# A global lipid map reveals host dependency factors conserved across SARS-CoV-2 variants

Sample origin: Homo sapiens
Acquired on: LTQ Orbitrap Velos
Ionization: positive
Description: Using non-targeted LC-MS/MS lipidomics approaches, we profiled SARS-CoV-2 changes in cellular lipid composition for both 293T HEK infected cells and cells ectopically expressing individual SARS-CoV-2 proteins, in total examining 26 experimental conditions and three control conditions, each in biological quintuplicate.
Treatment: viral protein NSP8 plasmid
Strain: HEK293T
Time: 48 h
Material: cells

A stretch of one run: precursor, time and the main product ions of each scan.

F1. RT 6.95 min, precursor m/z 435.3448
**5-25%** 239.172, 301.137, 323.012, 355.742, 379.094, 395.205, 407.327, 416.393, 418.271
**>25%** 271.330, 332.332, 353.236, 375.234, 417.405

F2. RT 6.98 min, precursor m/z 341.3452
**<5%** 109.110, 227.284, 266.321, 321.806
**5-25%** 114.147, 115.056, 267.322, 268.302, 271.061, 323.402
**>25%** 84.039, 85.081

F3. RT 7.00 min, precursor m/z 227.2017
**5-25%** 140.160, 145.085, 166.123, 181.155, 211.049
**>25%** 71.045, 72.097, 86.095, 121.040, 133.057, 151.156, 165.115, 169.149, 191.232

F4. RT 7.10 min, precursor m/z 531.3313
**5-25%** 335.275, 360.223, 388.430, 449.113, 472.394, 514.384
**>25%** 359.229, 389.260, 390.239, 471.296, 473.334, 485.289, 486.377, 513.388

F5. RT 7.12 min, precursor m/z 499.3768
**<5%** 420.294, 439.243, 491.007
**5-25%** 254.864, 328.989, 333.277, 359.346, 417.373, 419.268, 425.417, 454.973, 481.496, 482.393
**>25%** 441.378

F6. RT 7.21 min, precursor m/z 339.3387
**<5%** 108.120, 121.143, 153.175, 179.221, 270.339, 279.163, 303.380
**5-25%** 113.969, 247.304, 265.253, 266.308, 322.391
**>25%** 84.052, 321.380

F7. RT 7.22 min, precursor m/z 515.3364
**<5%** 184.074
**5-25%** 135.081, 277.164
**>25%** 295.174

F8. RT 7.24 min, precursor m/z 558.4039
**<5%** 417.347, 455.915
**5-25%** 419.229, 457.131
**>25%** 295.137, 420.313

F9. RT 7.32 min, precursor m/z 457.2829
**<5%** 229.165, 233.252, 297.224, 309.182, 357.127, 397.315
**5-25%** 313.312, 398.419, 399.395, 421.052, 438.686, 440.335
**>25%** 295.159, 439.356

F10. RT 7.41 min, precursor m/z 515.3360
**<5%** 135.081, 160.907, 280.810, 333.790, 360.918, 442.417, 499.982
**5-25%** 104.108, 141.895, 277.164, 423.385, 515.337
**>25%** 184.074, 295.174

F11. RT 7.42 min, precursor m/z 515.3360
**<5%** 183.962, 353.236, 455.273
**5-25%** 457.237, 497.252, 498.338
**>25%** 295.117

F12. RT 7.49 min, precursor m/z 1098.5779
**<5%** 703.914, 853.392, 933.448, 986.158
**5-25%** 419.244, 569.265, 609.398, 1016.149, 1023.708, 1040.643, 1076.717, 1080.737
**>25%** 703.270, 987.469

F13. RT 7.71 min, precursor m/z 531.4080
**<5%** 104.108, 513.397, 531.409
**>25%** 184.075, 185.078, 186.079

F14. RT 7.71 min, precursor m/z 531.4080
**<5%** 472.258, 511.416, 514.238
**5-25%** 185.988
**>25%** 184.005, 185.011, 512.377, 513.364

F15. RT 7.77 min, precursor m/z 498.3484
**<5%** 105.085, 478.392, 481.238
**5-25%** 185.048, 186.064, 479.348
**>25%** 184.016, 480.365

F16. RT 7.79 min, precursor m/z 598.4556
**<5%** 387.217
**5-25%** 580.562
**>25%** 255.236, 581.454

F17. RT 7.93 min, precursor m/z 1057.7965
**<5%** 528.619
**5-25%** 511.414, 543.379, 632.486
**>25%** 529.643

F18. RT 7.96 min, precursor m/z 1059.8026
**<5%** 258.111, 492.309
**5-25%** 105.111, 185.078, 186.079, 511.391, 512.396, 513.398
**>25%** 104.108, 184.074, 529.402, 530.405, 531.408

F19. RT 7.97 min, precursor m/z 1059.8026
**<5%** 543.354, 545.444
**5-25%** 511.357, 512.384, 513.373, 544.383, 551.347, 632.450, 633.469, 634.459
**>25%** 529.374, 530.380, 531.362

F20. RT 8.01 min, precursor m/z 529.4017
**<5%** 512.395
**5-25%** 105.111, 185.078, 511.391, 529.402
**>25%** 104.108, 184.074

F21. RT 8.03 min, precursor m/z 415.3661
**<5%** 295.217
**5-25%** 119.148, 397.373, 398.346
**>25%** 357.304

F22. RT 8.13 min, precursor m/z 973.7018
**<5%** 912.638
**5-25%** 346.271, 469.337, 486.477
**>25%** 487.335

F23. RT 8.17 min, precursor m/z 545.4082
**<5%** 119.993, 235.909, 282.144, 299.073, 319.107, 372.448, 426.303, 430.815, 487.365
**5-25%** 104.107, 402.082, 486.267
**>25%** 346.335

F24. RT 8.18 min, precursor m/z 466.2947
**<5%** 120.933, 194.975, 386.360
**5-25%** 255.254, 368.383
**>25%** 346.389, 448.373, 449.371

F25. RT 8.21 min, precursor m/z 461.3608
**5-25%** 241.117, 255.300, 289.154, 303.340, 307.146, 328.369, 341.349, 349.011, 373.324, 403.433, 419.325
**>25%** 358.296, 443.272, 444.388

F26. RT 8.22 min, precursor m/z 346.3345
**5-25%** 81.088, 93.131, 109.099, 122.005, 149.108, 270.289, 310.383
**>25%** 95.009, 121.151, 135.045, 254.299, 272.271, 298.277, 328.316

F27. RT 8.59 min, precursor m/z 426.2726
**<5%** 225.127, 226.133, 227.134, 252.147, 302.164, 330.195
**5-25%** 107.077, 303.167, 331.198
**>25%** 105.070, 106.074

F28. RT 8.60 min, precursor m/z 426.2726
**<5%** 107.084
**5-25%** 105.008, 106.041, 225.122, 227.104, 301.166, 330.170, 331.171
**>25%** 226.114, 302.150, 303.149

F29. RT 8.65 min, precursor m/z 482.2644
**<5%** 104.131
**5-25%** 167.935, 465.419
**>25%** 421.222

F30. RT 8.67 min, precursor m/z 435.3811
**5-25%** 239.218, 295.338, 321.006, 345.249, 349.420, 361.111, 375.256, 378.180, 393.379, 418.349
**>25%** 322.987, 377.145, 416.359, 417.395

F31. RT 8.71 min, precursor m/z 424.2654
**5-25%** 105.046, 329.165
**>25%** 225.131, 301.159

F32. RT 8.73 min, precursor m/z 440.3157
**<5%** 379.253
**5-25%** 397.235
**>25%** 422.301

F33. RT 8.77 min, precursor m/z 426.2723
**<5%** 328.220, 368.308, 407.274
**5-25%** 105.068, 225.117, 227.226, 301.197, 331.118, 382.159, 408.372, 409.284
**>25%** 226.132, 302.178, 303.233

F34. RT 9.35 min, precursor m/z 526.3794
**<5%** 199.107, 283.252
**5-25%** 185.093, 186.082, 506.550, 509.390
**>25%** 184.077, 507.448, 508.440

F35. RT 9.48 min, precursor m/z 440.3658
**<5%** 281.180, 334.226, 353.409, 359.124, 432.003
**5-25%** 301.308, 358.223, 367.376, 382.356, 383.227, 398.286, 421.654
**>25%** 422.375, 423.375

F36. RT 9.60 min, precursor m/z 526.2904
**<5%** 185.991
**5-25%** 483.247
**>25%** 167.981, 465.237, 526.290

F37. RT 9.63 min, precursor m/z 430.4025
**5-25%** 175.041, 185.130, 254.252, 320.969, 322.214, 341.067, 342.200, 344.981, 384.452
**>25%** 311.353, 370.317, 372.401, 412.377, 413.201

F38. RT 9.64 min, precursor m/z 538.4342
**5-25%** 520.480
**>25%** 283.292, 521.417

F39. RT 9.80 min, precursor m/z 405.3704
**5-25%** 133.032, 211.215, 237.208, 247.179, 286.817, 347.025, 369.187, 388.283
**>25%** 195.111, 263.051, 323.032, 327.193, 373.160, 387.304

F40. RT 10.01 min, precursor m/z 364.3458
**<5%** 344.385
**5-25%** 253.281, 254.269, 271.319, 289.205, 345.355
**>25%** 272.283, 290.267, 346.325

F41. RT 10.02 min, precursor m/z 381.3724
**>25%** 110.052, 158.992, 176.890, 185.945, 266.069, 266.727, 286.273, 315.036, 324.027, 377.700, 379.024

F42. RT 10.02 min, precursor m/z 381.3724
**<5%** 137.085, 209.223, 265.134, 293.169, 299.114, 307.323, 323.176, 353.285
**5-25%** 309.074, 315.252, 345.373, 346.428
**>25%** 363.203, 364.355

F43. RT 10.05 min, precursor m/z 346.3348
**<5%** 83.056, 96.124, 98.128, 122.141, 129.113, 136.110, 149.123, 252.293, 270.321
**5-25%** 135.120, 290.328, 328.402
**>25%** 254.317, 272.333

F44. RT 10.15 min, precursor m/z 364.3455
**<5%** 289.263, 344.355
**5-25%** 253.250, 271.324, 345.407
**>25%** 272.307, 290.294, 346.368

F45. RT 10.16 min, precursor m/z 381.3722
**>25%** 117.866, 122.998, 152.856, 157.909, 195.011, 227.145, 264.311, 337.291, 363.307

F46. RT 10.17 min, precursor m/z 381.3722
**<5%** 295.210
**5-25%** 227.187, 229.257, 247.228, 251.309, 265.298, 297.041, 299.154, 309.254, 321.241, 323.213, 346.285
**>25%** 363.315, 364.358

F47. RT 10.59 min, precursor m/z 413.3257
**5-25%** 129.063, 149.088, 308.336, 314.255, 328.126, 337.292, 345.032, 352.254, 355.284, 367.347, 381.335
**>25%** 273.215, 395.344, 413.324

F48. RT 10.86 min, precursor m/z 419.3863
**5-25%** 127.108, 192.064, 227.224, 255.069, 293.312, 331.411, 335.284, 349.057, 356.331
**>25%** 275.178, 361.278, 363.374, 401.185, 411.092

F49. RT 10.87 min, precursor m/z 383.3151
**<5%** 324.000
**>25%** 383.315

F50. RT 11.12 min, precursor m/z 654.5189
**<5%** 443.275, 569.215
**5-25%** 636.621
**>25%** 311.321, 637.513

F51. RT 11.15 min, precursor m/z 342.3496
**>25%** 133.979, 183.029, 283.264, 283.980, 314.750

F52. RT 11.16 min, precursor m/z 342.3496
**5-25%** 88.074, 115.102, 198.993, 226.266, 254.233, 264.294, 268.222, 282.099, 298.286, 308.818, 320.243, 326.335
**>25%** 324.315, 325.229

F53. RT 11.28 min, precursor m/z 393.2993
**5-25%** 150.056, 151.177, 161.137, 169.091, 290.279, 327.242, 336.306, 348.346, 361.325, 376.345
**>25%** 155.022, 231.204, 233.218, 375.268

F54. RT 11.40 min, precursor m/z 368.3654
**<5%** 286.272
**5-25%** 187.216, 191.215, 210.186, 224.098, 255.171, 294.321, 308.291, 322.265, 332.681, 351.409
**>25%** 269.191, 326.938, 350.431

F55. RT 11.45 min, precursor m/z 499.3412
**5-25%** 359.426, 416.951, 431.434, 437.951, 439.367, 463.283, 468.511
**>25%** 357.268, 393.148, 440.382, 441.412, 481.056, 481.882, 482.500

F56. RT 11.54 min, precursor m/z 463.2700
**<5%** 136.843, 245.850, 399.354
**5-25%** 109.844, 322.180, 448.167, 450.756, 454.710
**>25%** 301.161, 463.268

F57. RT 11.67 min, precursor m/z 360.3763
**<5%** 268.332
**5-25%** 129.006, 131.100, 165.063, 223.254, 274.190, 278.974, 286.824, 298.284, 300.864, 315.249, 316.698
**>25%** 341.383, 342.339

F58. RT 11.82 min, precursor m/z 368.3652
**5-25%** 143.903, 191.016, 212.258, 214.182, 239.046, 259.236, 279.162, 282.355, 282.990, 286.319, 294.197, 327.212
**>25%** 350.406, 351.291

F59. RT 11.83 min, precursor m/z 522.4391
**<5%** 503.379
**5-25%** 311.271, 504.520
**>25%** 505.390

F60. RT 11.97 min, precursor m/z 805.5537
**<5%** 745.357
**>25%** 413.237, 414.237, 415.240

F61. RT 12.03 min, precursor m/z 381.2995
**<5%** 128.955
**>25%** 381.299

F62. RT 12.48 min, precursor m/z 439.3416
**5-25%** 198.140, 209.217, 265.078, 281.139, 339.213, 381.322, 393.766, 394.379, 405.226
**>25%** 357.154, 379.371, 383.155, 421.325, 422.342

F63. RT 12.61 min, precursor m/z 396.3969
**>25%** 108.846, 158.053, 177.081, 229.215, 264.903, 295.131, 323.801, 336.984, 370.858, 388.737

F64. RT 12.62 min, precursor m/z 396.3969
**5-25%** 125.135, 200.235, 203.080, 217.093, 218.087, 228.243, 329.231, 337.308, 360.347, 365.412
**>25%** 311.199, 336.279, 377.982, 379.282

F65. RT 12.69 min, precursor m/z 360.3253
**<5%** 359.294, 359.317, 359.341, 360.271
**5-25%** 360.327, 360.374
**>25%** 359.373

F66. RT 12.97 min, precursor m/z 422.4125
**5-25%** 221.255, 244.231, 262.213, 274.101, 328.273, 340.379, 355.339, 364.342, 365.115
**>25%** 155.031, 362.259, 363.432, 404.404, 405.353

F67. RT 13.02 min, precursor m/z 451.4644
**5-25%** 260.212, 268.237, 344.952, 366.256, 367.013, 405.340, 419.393, 421.484, 434.279
**>25%** 369.212, 383.398, 391.024, 393.445, 433.433

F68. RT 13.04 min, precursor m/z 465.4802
**5-25%** 259.255, 265.191, 298.276, 351.373, 365.021, 366.207, 381.079, 397.240, 405.498, 407.261, 433.507
**>25%** 383.041, 447.335, 448.389

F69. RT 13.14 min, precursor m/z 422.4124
**5-25%** 134.059, 140.123, 281.921, 318.897, 362.259
**>25%** 239.254, 271.334, 340.318, 364.442, 376.713, 395.296, 404.305, 405.333, 413.378

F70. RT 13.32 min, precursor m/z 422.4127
**5-25%** 155.145, 187.149, 272.212, 278.274, 281.151, 341.240, 350.259, 356.319, 379.422, 400.782, 406.411
**>25%** 340.412, 404.286, 405.282

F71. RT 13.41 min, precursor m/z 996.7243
**<5%** 387.344, 487.303, 978.514
**5-25%** 979.656
**>25%** 227.146, 255.165

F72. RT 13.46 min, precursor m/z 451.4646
**5-25%** 229.250, 237.152, 239.208, 321.031, 363.340, 366.141, 369.037, 373.374, 381.194, 386.283, 421.362
**>25%** 383.330, 393.450, 433.416

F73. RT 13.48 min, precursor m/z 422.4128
**5-25%** 154.975, 224.241, 241.192, 290.271, 325.253, 338.039, 339.303, 341.109, 362.394, 386.419, 392.474, 394.678
**>25%** 404.487, 405.352

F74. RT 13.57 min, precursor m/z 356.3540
**5-25%** 106.039, 201.879, 240.241, 249.131, 256.118, 286.087, 297.266, 298.064, 311.315, 313.340, 337.274, 339.206
**>25%** 314.381, 356.357

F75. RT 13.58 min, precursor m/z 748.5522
**<5%** 410.347, 496.505, 545.393, 556.821, 607.609, 628.746, 661.491
**5-25%** 730.656, 731.701
**>25%** 184.042, 476.348, 494.369, 504.388, 522.382

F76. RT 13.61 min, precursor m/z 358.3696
**<5%** 103.064, 137.156, 276.081, 281.292, 298.180, 327.230
**5-25%** 248.220, 339.320
**>25%** 340.414

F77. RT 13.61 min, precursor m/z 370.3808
**>25%** 288.927, 325.330, 328.085, 352.322, 364.674

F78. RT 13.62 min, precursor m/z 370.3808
**<5%** 283.280
**5-25%** 125.125, 174.117, 239.162, 241.289, 271.079, 285.685, 298.359, 310.356, 314.106, 335.333
**>25%** 227.090, 352.299, 353.370

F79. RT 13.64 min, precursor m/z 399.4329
**5-25%** 296.369, 311.294, 312.386, 313.327, 316.967, 333.261, 353.224, 381.374
**>25%** 116.131, 199.119, 255.182, 299.140, 338.340, 382.430

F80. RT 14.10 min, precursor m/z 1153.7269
**>25%** 437.322, 510.780, 702.055, 824.284, 866.741, 875.457, 920.511, 927.681, 1072.228, 1094.291, 1095.887, 1115.817, 1126.607, 1131.919

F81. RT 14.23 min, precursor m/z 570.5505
**5-25%** 121.086, 123.148, 135.056, 137.114, 149.154, 328.339, 496.465, 510.196, 514.526, 552.321, 553.426
**>25%** 225.139, 254.318, 272.277

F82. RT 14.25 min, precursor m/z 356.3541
**<5%** 113.996, 135.167, 188.093, 256.160, 297.181, 311.282
**5-25%** 88.115, 268.015, 296.261
**>25%** 356.352

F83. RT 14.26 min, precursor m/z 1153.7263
**>25%** 311.168, 444.269, 844.711, 878.642, 931.035, 962.515, 985.774, 1013.297, 1071.213, 1077.801, 1095.617, 1110.718, 1134.944, 1135.674

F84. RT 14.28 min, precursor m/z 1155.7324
**>25%** 527.679, 599.730, 821.410, 834.528, 986.648, 1016.254, 1066.620, 1069.064, 1083.836, 1095.493, 1097.548, 1123.257, 1137.918, 1138.648

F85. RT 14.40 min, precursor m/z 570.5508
**<5%** 123.072, 488.385
**5-25%** 135.127, 149.157, 163.177, 254.157, 328.312, 371.329, 496.538, 552.415, 553.475, 570.557
**>25%** 225.203, 272.261

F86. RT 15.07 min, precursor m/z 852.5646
**<5%** 287.016, 312.081, 381.005, 435.204, 446.709, 770.846, 791.655, 795.523, 835.770
**5-25%** 222.228, 433.514, 765.449
**>25%** 184.074, 286.992

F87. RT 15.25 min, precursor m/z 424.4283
**5-25%** 226.282, 270.202, 292.320, 295.150, 310.214, 337.255, 343.384, 364.385, 365.338
**>25%** 301.202, 366.450, 406.501, 407.426, 415.747

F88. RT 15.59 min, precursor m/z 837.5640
**<5%** 423.245, 571.412, 650.635, 755.204, 778.491, 818.572
**5-25%** 651.660, 819.599
**>25%** 652.611

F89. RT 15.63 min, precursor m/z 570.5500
**<5%** 121.012, 137.057, 153.085, 552.501
**5-25%** 123.131, 135.039, 149.089, 207.253, 254.260, 328.303, 496.497, 553.435
**>25%** 225.127, 272.265

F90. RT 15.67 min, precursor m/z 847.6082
**>25%** 459.285, 506.202, 509.429, 517.223, 564.966, 661.768, 662.614, 735.555, 746.623, 765.241, 766.244, 789.555, 828.953, 830.221

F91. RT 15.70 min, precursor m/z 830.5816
**5-25%** 184.029, 283.124, 623.658, 748.925, 771.593, 794.702
**>25%** 437.461, 570.639, 571.677, 645.758, 743.598, 744.488, 812.655, 830.591
